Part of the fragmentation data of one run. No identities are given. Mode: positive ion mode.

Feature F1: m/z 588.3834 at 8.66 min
```text
87.0453|8%
95.0798|5%
110.0747|6%
116.1100|6%
117.0880|8%
137.0959|10%
146.1116|5%
171.1389|5%
199.1587|5%
227.2017|64%
234.1466|5%
255.2375|13%
353.1281|7%
558.0123|8%
585.9092|11%
586.0479|6%
586.4030|20%
588.3854|100%
```

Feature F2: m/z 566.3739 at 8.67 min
```text
133.0804|10%
153.0573|12%
165.1641|13%
209.8358|14%
225.1069|12%
227.1977|100%
228.2022|17%
237.2353|15%
266.2104|12%
282.2783|52%
283.2834|16%
310.3068|35%
327.3326|21%
345.2266|12%
525.2880|11%
555.8821|11%
564.3881|14%
564.4460|12%
```

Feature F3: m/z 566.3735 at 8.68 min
```text
209.1939|5%
218.1178|7%
227.1999|61%
228.2034|13%
229.2119|5%
281.2992|7%
282.2763|9%
283.2873|5%
284.6873|6%
307.9532|7%
310.3112|14%
311.3169|5%
327.3309|5%
555.3813|5%
555.8957|6%
564.3328|5%
564.3898|9%
566.3707|100%
```

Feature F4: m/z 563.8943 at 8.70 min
```text
109.0602|8%
227.2009|100%
228.1956|10%
255.2378|14%
280.2638|9%
282.2777|15%
288.1545|9%
309.3456|12%
310.3118|31%
311.2873|13%
311.3050|17%
315.2459|10%
331.3103|13%
464.2906|9%
561.3279|29%
561.3852|10%
562.3336|21%
563.8990|34%
```

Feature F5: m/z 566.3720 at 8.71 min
```text
157.1239|5%
165.0633|5%
175.1306|8%
200.1734|5%
227.1993|48%
228.2051|11%
282.2773|13%
309.3287|11%
310.3148|10%
327.3363|8%
421.4177|5%
450.2876|6%
557.9752|5%
563.8953|10%
564.3433|7%
564.3848|10%
564.5389|6%
566.3732|100%
```

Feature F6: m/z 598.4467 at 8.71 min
```text
115.1102|21%
117.0905|21%
133.0770|11%
157.1265|11%
165.0891|12%
214.1670|11%
227.2002|15%
231.1883|11%
299.2686|13%
311.1198|10%
337.1960|15%
340.3234|24%
426.3210|13%
443.6525|25%
558.0021|11%
580.5212|11%
596.3790|13%
598.4451|100%
```

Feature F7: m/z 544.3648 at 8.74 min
```text
87.0425|15%
89.0573|8%
109.0986|10%
117.0897|7%
131.0685|6%
203.1225|5%
228.2044|7%
245.1691|7%
253.1978|8%
311.0045|6%
320.2154|6%
345.2448|5%
375.0016|6%
429.2853|6%
541.3803|18%
541.9050|9%
542.3740|7%
544.3608|100%
```

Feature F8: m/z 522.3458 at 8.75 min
```text
89.0551|39%
97.0654|54%
149.0453|51%
151.1112|42%
188.9115|100%
190.9026|46%
203.1906|54%
221.2233|41%
242.2603|53%
255.2256|42%
290.8201|42%
298.3423|47%
332.8151|41%
345.9661|53%
489.3216|54%
501.0228|73%
520.3381|42%
520.6487|44%
```

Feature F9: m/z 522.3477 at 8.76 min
```text
84.0417|8%
147.0474|9%
188.9031|11%
190.9025|14%
191.9053|16%
227.2014|42%
240.1841|11%
268.8165|10%
283.2621|12%
311.2992|8%
313.3023|9%
345.3054|9%
403.2446|12%
491.7911|8%
519.3453|8%
520.3801|10%
520.4323|11%
522.3450|100%
```

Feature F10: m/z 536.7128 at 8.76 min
```text
81.0322|9%
87.0448|17%
117.0920|11%
166.1282|14%
186.1193|22%
198.9066|9%
227.2026|8%
244.1686|9%
280.2561|9%
281.2974|18%
282.2825|100%
283.2772|29%
299.3049|20%
356.0764|9%
415.2226|8%
477.7964|10%
533.3442|10%
534.3800|11%
```

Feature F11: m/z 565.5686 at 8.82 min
```text
128.0787|7%
137.1016|8%
139.1160|8%
173.1506|6%
281.2883|12%
281.7707|6%
282.2737|28%
283.2911|11%
299.3097|7%
309.3246|8%
310.3110|92%
311.2946|18%
508.5515|7%
550.4918|7%
562.3316|18%
563.1768|6%
563.3862|7%
565.5702|100%
```

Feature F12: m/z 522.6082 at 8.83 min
```text
93.0714|25%
97.1007|27%
115.0775|33%
137.1119|51%
185.0367|28%
190.9016|100%
227.2029|45%
236.1653|26%
316.0944|31%
326.3128|36%
373.2698|37%
383.8120|27%
388.1540|25%
428.1668|30%
493.3991|27%
495.8351|27%
504.2839|42%
520.3997|35%
```

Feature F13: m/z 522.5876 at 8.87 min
```text
98.9849|78%
111.0768|69%
133.0857|67%
158.1244|94%
191.1763|97%
221.0258|72%
247.0956|61%
315.9953|81%
351.6921|86%
384.7286|61%
465.2391|75%
500.2754|100%
503.3247|97%
519.1429|72%
519.2609|81%
519.3830|69%
520.3591|83%
520.5826|75%
```

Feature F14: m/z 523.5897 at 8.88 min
```text
98.9864|51%
119.0818|35%
169.0519|40%
186.9344|26%
190.8995|100%
208.9084|68%
270.3250|25%
353.2821|51%
358.8188|31%
451.4716|24%
453.2059|31%
453.7679|32%
505.4662|28%
509.3818|38%
520.5875|37%
521.3060|41%
521.6045|31%
```

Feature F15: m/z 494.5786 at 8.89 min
```text
98.9835|100%
145.1873|16%
177.0139|9%
242.2822|12%
250.0811|12%
254.2451|12%
299.1830|15%
410.3206|14%
435.3622|28%
455.2112|10%
467.3592|13%
475.3969|14%
492.5473|11%
```

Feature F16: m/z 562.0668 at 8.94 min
```text
281.2979|6%
282.2799|97%
283.2847|9%
299.3072|11%
309.3263|16%
310.3092|100%
311.3108|7%
327.3354|13%
559.3793|8%
560.3900|4%
```

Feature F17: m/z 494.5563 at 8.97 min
```text
98.9854|100%
155.0112|12%
158.1212|10%
171.0305|23%
178.1159|10%
196.2173|10%
205.1092|13%
215.1596|15%
242.2825|20%
267.1749|27%
271.3212|11%
277.0451|14%
313.1726|14%
435.3536|48%
461.2766|9%
491.8803|22%
492.3951|12%
492.4993|16%
```

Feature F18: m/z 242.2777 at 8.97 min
```text
85.1009|100%
148.0944|42%
184.1406|16%
195.8675|21%
```

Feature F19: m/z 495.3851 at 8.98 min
```text
98.9826|100%
133.0921|9%
136.9917|9%
165.0985|10%
207.1727|9%
242.2868|8%
267.1711|14%
270.3114|8%
272.0111|10%
317.1700|9%
358.3430|11%
435.3610|26%
452.7254|11%
491.7362|9%
492.5569|9%
493.2259|13%
493.4714|11%
493.5464|17%
```

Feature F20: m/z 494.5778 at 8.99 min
```text
98.9856|100%
113.1391|18%
116.9942|18%
117.0897|14%
157.1194|14%
163.8296|15%
175.1527|15%
242.2853|29%
267.1672|20%
278.2963|14%
298.1753|11%
323.2478|12%
365.1695|16%
381.1386|17%
385.0279|11%
421.1431|11%
435.3612|54%
436.3643|11%
```

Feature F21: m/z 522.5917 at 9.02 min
```text
83.0196|2%
84.1150|3%
98.9852|4%
121.0981|2%
132.1044|2%
190.9035|15%
206.1442|3%
208.9114|2%
220.9323|2%
270.2784|3%
281.1375|2%
291.8241|2%
299.0675|2%
309.1202|2%
358.8320|3%
520.4891|2%
520.5789|4%
522.5990|100%
```

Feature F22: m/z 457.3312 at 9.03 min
```text
119.0858|64%
155.1618|53%
190.9002|50%
192.8992|50%
208.9087|100%
262.8343|75%
281.0710|50%
311.3006|44%
367.1879|97%
395.3083|83%
401.2109|83%
408.0500|83%
428.1913|86%
437.3599|64%
441.2351|61%
441.3402|47%
454.3398|69%
455.3239|58%
```

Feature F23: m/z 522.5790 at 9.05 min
```text
101.0959|22%
175.0930|12%
190.8999|100%
207.0979|20%
208.9128|12%
216.9199|14%
268.7643|12%
271.3186|15%
280.9120|12%
282.0567|19%
284.2642|11%
300.0645|14%
321.2394|14%
353.2530|14%
463.3110|14%
479.5406|13%
507.3880|15%
520.3254|11%
```

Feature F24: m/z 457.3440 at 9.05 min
```text
120.9602|11%
121.0140|8%
199.9577|8%
217.1199|6%
231.0945|8%
260.9937|10%
361.3661|8%
420.2419|6%
453.2732|6%
454.5188|7%
455.3441|8%
457.3449|100%
```

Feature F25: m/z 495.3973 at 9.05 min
```text
95.0869|11%
98.9835|100%
99.0796|8%
116.9952|12%
190.9043|7%
205.8182|6%
229.0474|6%
242.2788|11%
243.2885|7%
251.0500|9%
267.1752|16%
435.3609|40%
436.3680|20%
457.4272|8%
490.7410|7%
493.2214|11%
493.5037|7%
493.5301|7%
```

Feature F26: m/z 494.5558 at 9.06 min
```text
90.0643|8%
98.9827|100%
116.9936|12%
187.0329|7%
209.1336|7%
268.1739|13%
284.8140|9%
328.8638|7%
422.1165|8%
435.3553|22%
435.5142|7%
436.3647|13%
436.7180|7%
437.1613|6%
457.3428|9%
491.7720|7%
492.3336|8%
492.5437|9%
```

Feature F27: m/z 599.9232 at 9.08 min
```text
87.0377|34%
89.0586|50%
117.0922|59%
166.1281|34%
203.1285|57%
204.1501|35%
227.2014|100%
228.9944|39%
233.1778|55%
255.2314|71%
256.2346|75%
303.1822|32%
328.2577|32%
345.2310|37%
469.3686|39%
596.3737|37%
597.4539|60%
599.9256|43%
```

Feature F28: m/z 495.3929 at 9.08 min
```text
98.9841|100%
99.1121|7%
116.9916|7%
127.0774|7%
142.8351|7%
242.2015|7%
242.2801|6%
267.1250|6%
267.1664|19%
270.3163|8%
307.0376|9%
435.3646|21%
436.3664|17%
457.3414|6%
458.3379|9%
492.5433|6%
493.2592|7%
493.5492|9%
```

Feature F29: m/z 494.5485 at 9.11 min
```text
87.0421|10%
98.9840|100%
116.9932|7%
171.0076|8%
175.1458|9%
188.0415|12%
203.1182|6%
267.1658|8%
270.3225|8%
303.0530|9%
305.2925|7%
375.2227|7%
406.3719|10%
435.3592|12%
436.3668|7%
457.3414|9%
487.3588|6%
492.5141|7%
```

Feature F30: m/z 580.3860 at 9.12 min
```text
81.0301|12%
117.0907|25%
167.0714|9%
175.1276|11%
179.0859|9%
200.1159|12%
227.1953|33%
241.1788|9%
244.1655|15%
255.2408|13%
282.2786|16%
310.3041|15%
411.2211|11%
569.4211|13%
577.3935|13%
578.4086|18%
578.5765|9%
580.3929|100%
```

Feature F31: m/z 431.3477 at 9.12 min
```text
98.9839|100%
116.9933|18%
133.0626|6%
137.0610|6%
137.1339|11%
151.0716|12%
165.0496|6%
176.0779|6%
208.1327|6%
267.1660|10%
278.3028|10%
295.2135|7%
415.2567|8%
428.3022|8%
429.2443|9%
429.2802|13%
429.3161|8%
429.3790|8%
```

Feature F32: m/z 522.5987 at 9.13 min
```text
151.1128|2%
190.9023|10%
208.9109|4%
239.0913|3%
255.2295|2%
265.0190|2%
271.3272|3%
290.8391|2%
298.2737|3%
334.2209|2%
410.0996|2%
429.3379|2%
479.2733|3%
518.0236|2%
519.2922|2%
519.3389|2%
521.0731|2%
522.5973|100%
```

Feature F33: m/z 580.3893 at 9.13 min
```text
115.0785|14%
117.0924|11%
118.0948|14%
175.1379|20%
200.1206|18%
227.1992|18%
244.8261|9%
255.2332|12%
283.2777|9%
296.2747|16%
310.3138|9%
429.2793|12%
503.3342|12%
535.5242|15%
558.0173|9%
578.4173|17%
578.4566|9%
580.3870|100%
```

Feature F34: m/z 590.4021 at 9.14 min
```text
101.0793|9%
158.1057|8%
158.1607|10%
264.2708|10%
306.7952|7%
309.1925|7%
310.3102|7%
337.2731|9%
348.2479|9%
442.7206|7%
457.0040|7%
544.0953|6%
585.5396|6%
587.4132|15%
587.5491|100%
587.8853|7%
588.4022|10%
588.5562|53%
```

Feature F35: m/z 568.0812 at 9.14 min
```text
175.1313|7%
281.2947|8%
282.2791|100%
283.2803|30%
299.3050|26%
309.3231|12%
310.3110|79%
311.3125|25%
327.3340|25%
565.5685|81%
566.5747|28%
```

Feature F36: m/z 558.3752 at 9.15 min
```text
81.0684|20%
87.0432|77%
124.0840|99%
128.1537|22%
137.0761|21%
183.2100|20%
227.1951|41%
237.1202|24%
284.2637|32%
302.2586|19%
319.0302|37%
331.2267|21%
503.3270|21%
504.3323|23%
542.5141|36%
556.3674|25%
556.5298|63%
558.3774|100%
```

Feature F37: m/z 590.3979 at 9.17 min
```text
81.0302|9%
85.0679|7%
87.0438|8%
117.0930|14%
186.1215|12%
310.3094|15%
325.0958|8%
349.2434|10%
384.2665|8%
387.2282|8%
525.8425|8%
565.8912|7%
587.5051|8%
587.5488|100%
587.6004|7%
588.3914|9%
588.5468|50%
590.3976|18%
```

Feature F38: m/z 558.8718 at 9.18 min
```text
87.0446|97%
117.0966|25%
124.0869|100%
125.0923|25%
151.0770|25%
163.0369|19%
180.1293|26%
203.1255|20%
283.2668|37%
287.0020|19%
311.2909|27%
328.7707|26%
373.0959|27%
539.2557|33%
555.8920|23%
556.4048|60%
556.5363|84%
558.8796|43%
```

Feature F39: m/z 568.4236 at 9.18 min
```text
117.0898|9%
281.2957|5%
282.2785|100%
283.2843|16%
284.2847|6%
299.2995|12%
300.3104|5%
309.3215|6%
310.3102|86%
311.3132|10%
327.3379|11%
565.5659|87%
566.5717|34%
```

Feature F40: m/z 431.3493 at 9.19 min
```text
98.9833|100%
113.1359|6%
165.0884|7%
167.0683|24%
168.0740|5%
175.0705|8%
177.0885|6%
179.1052|5%
192.1134|6%
193.0925|8%
203.1044|6%
207.1007|12%
305.2112|5%
413.1078|7%
429.2386|5%
429.2812|25%
429.3733|10%
431.3546|66%
```

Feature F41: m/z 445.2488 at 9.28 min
```text
89.0566|11%
103.0774|6%
312.2055|4%
342.7831|6%
358.2005|5%
359.0245|6%
399.2211|6%
442.3198|5%
443.1832|6%
443.3022|43%
443.3351|100%
445.2428|58%
```

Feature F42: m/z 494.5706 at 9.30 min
```text
85.0985|2%
87.0406|1%
98.9834|13%
99.0791|1%
99.1135|1%
116.9913|3%
187.0399|1%
198.9694|1%
267.1329|2%
267.1699|2%
270.3174|2%
283.1599|2%
297.1457|1%
435.3620|3%
458.3261|2%
492.2923|2%
492.5402|3%
494.5667|100%
```

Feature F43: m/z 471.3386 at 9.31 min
```text
98.9841|100%
138.0469|43%
144.0758|72%
165.9247|52%
168.9209|57%
252.0699|33%
283.1768|50%
288.2019|36%
468.3171|41%
468.5385|93%
469.3519|93%
469.4159|36%
```

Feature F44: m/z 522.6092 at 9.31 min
```text
117.0938|19%
135.0982|20%
157.1240|13%
158.1250|10%
175.1112|14%
175.1277|14%
190.9008|100%
259.2419|12%
270.3085|11%
290.8179|10%
294.0493|10%
308.8279|11%
358.8091|10%
419.3009|11%
465.2453|14%
513.4105|12%
519.3664|15%
520.5697|32%
```

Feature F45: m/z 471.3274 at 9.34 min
```text
116.0812|5%
133.1029|4%
175.1329|6%
180.0952|7%
190.8722|7%
231.2222|5%
351.3297|7%
369.2576|10%
423.3300|4%
426.2954|9%
445.3242|7%
468.5456|9%
469.2602|7%
469.3918|5%
471.3287|100%
```

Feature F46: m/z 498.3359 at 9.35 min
```text
87.0436|14%
98.9834|57%
188.9093|7%
190.9010|11%
203.1265|6%
212.1870|7%
233.1826|7%
430.9524|6%
457.3401|13%
474.1464|7%
475.4068|7%
479.5124|6%
494.4772|7%
494.5716|9%
495.2330|6%
495.5678|100%
496.5509|11%
496.5826|17%
```

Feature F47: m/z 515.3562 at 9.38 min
```text
103.0379|36%
109.0344|29%
119.0163|38%
190.9122|100%
238.9449|37%
256.2670|43%
268.8481|34%
284.2574|31%
309.8320|28%
335.2271|36%
397.2651|33%
421.2304|27%
448.9817|39%
475.3597|30%
486.0816|32%
499.6561|40%
513.2453|28%
513.3398|30%
```

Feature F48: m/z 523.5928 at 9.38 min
```text
95.0841|25%
122.0773|36%
133.0848|27%
147.1193|27%
169.0465|32%
182.8704|31%
190.8997|100%
191.9009|22%
205.0411|23%
214.9659|20%
222.2000|31%
270.3047|75%
308.8334|25%
327.1951|26%
421.3759|33%
518.6720|23%
520.7831|29%
521.3009|31%
```

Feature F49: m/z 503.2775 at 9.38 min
```text
185.1494|11%
311.2869|12%
319.1412|11%
336.9814|11%
347.1884|6%
402.2474|6%
416.2235|7%
457.2669|7%
476.4077|9%
498.5622|11%
500.4676|5%
501.3489|24%
503.2841|100%
```

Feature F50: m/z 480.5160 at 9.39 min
```text
98.9819|14%
156.1445|7%
190.9029|6%
203.1250|7%
227.1998|7%
228.2282|14%
242.2647|8%
256.2684|4%
283.1685|7%
295.1767|8%
434.2713|6%
437.3529|6%
465.3889|6%
475.2330|5%
477.7897|6%
478.2013|8%
479.0156|6%
480.5191|100%
```

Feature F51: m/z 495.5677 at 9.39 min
```text
85.1052|4%
87.0435|5%
98.9831|33%
141.0920|5%
242.2810|4%
261.1560|4%
267.1477|9%
267.1798|11%
289.1552|4%
349.0821|5%
435.3634|8%
436.3620|7%
453.3192|5%
471.8011|4%
478.8707|4%
491.4807|6%
492.5451|5%
495.5700|100%
```

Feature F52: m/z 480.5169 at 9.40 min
```text
82.9457|20%
96.9484|30%
98.9849|100%
99.1146|18%
117.1093|34%
177.1138|27%
195.1220|22%
224.1247|20%
228.2343|33%
253.0333|20%
256.2573|23%
265.2151|41%
283.1771|49%
284.2955|46%
292.2132|21%
311.2881|20%
312.1426|25%
478.5085|24%
```

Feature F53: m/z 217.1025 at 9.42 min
```text
111.1124|8%
170.1498|7%
171.1546|8%
202.0816|13%
215.2095|8%
217.1030|100%
```

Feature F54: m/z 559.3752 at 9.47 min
```text
175.1333|17%
191.1092|10%
227.0261|9%
262.2547|19%
264.2706|14%
283.2411|11%
285.2869|9%
363.2577|10%
457.2881|9%
515.3242|22%
526.4902|12%
544.5101|23%
556.2361|10%
556.4040|9%
556.4347|10%
556.5587|18%
557.3788|16%
559.3782|100%
```

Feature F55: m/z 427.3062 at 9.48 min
```text
96.0048|87%
117.0920|53%
263.1725|84%
425.4221|100%
```

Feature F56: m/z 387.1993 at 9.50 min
```text
80.9489|4%
115.0357|5%
126.0289|4%
145.1041|3%
147.0969|4%
198.1853|5%
283.1570|5%
342.1964|3%
343.2224|4%
385.2584|35%
385.2928|25%
387.2005|100%
```

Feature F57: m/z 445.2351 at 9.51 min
```text
175.1259|6%
249.1402|10%
249.1847|6%
256.1269|10%
399.1831|5%
399.2394|15%
400.2380|8%
400.8412|5%
443.3385|47%
445.2366|100%
```

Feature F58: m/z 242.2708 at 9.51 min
```text
85.0998|100%
113.1347|34%
120.9427|34%
127.0958|24%
182.1249|45%
224.2012|31%
```

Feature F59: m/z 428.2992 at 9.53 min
```text
90.9652|39%
109.1030|58%
137.0580|49%
165.0897|100%
177.1120|42%
260.1307|32%
321.0943|51%
321.2819|58%
389.8968|47%
389.9460|49%
401.3210|33%
411.2269|32%
```

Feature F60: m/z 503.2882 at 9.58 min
```text
134.0886|8%
139.0375|7%
168.8896|7%
193.1637|8%
221.1337|13%
252.1188|6%
264.2669|9%
353.2287|10%
378.7780|11%
427.3172|7%
457.2796|13%
458.2684|6%
460.3393|10%
485.0155|7%
489.1036|7%
500.2723|12%
501.3473|8%
503.2852|100%
```

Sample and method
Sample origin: Homo sapiens
MS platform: maXis impact HD
Preparation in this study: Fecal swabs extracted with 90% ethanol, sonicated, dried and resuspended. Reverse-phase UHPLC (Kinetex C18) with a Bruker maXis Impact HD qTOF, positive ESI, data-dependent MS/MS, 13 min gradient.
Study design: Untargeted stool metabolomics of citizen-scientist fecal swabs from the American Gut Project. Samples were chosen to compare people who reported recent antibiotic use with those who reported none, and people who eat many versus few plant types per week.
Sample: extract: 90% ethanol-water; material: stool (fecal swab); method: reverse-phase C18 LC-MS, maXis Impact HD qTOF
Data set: American Gut Phase 1 - Metabolomics
